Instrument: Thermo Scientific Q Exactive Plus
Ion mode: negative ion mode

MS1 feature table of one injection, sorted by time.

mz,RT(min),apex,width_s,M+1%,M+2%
612.3599,12.24,9.1e4,4,-,-
869.5399,12.24,8.5e4,3,-,-
407.5480,12.24,8.5e4,4,-,-
421.2619,12.24,7.7e4,22,-,-
315.1382,12.24,7.4e4,3,-,-
465.3067,12.25,6.6e5,35,-,-
491.3039,12.25,1.4e5,21,-,-
377.2352,12.25,1.1e5,4,-,-
514.2807,12.26,2.6e5,6,-,-
543.2577,12.26,1.9e5,5,20,-
448.3090,12.26,1.3e5,3,-,-
621.2012,12.26,9.2e4,5,-,-
521.2218,12.26,7.4e4,3,-,-
417.0551,12.27,1.7e5,3,-,-
637.1592,12.28,7.6e5,3,38,9
416.2001,12.28,2.9e5,3,28,-
443.1006,12.28,1.8e5,3,22,-
285.2086,12.28,7.0e4,7,-,-
499.3124,12.30,7.8e5,4,32,-
371.0790,12.30,7.5e5,3,23,-
223.0988,12.30,9.5e4,3,-,-
168.9875,12.30,8.5e4,9,-,-
101.9813,12.30,3.6e5,7,-,-
523.3109,12.30,2.8e5,5,23,-
257.1773,12.30,2.6e5,4,-,-
663.3428,12.30,2.2e5,5,41,-
431.1731,12.30,1.9e5,3,-,-
124.0022,12.30,1.6e5,7,-,-
481.3557,12.30,1.1e5,2,-,-
324.2020,12.30,7.6e4,3,-,-
799.6003,12.32,4.2e5,2,45,-
529.2868,12.32,2.1e5,3,33,-
280.1259,12.32,1.3e5,46,44,-
459.2752,12.33,5.6e5,3,30,-
536.3620,12.33,3.1e5,3,26,-
537.2186,12.33,2.9e5,3,25,23
476.3038,12.33,2.3e5,3,38,-
537.3281,12.33,2.0e5,4,40,10
514.3409,12.33,2.0e5,3,-,-
553.3612,12.33,1.1e5,6,31,-
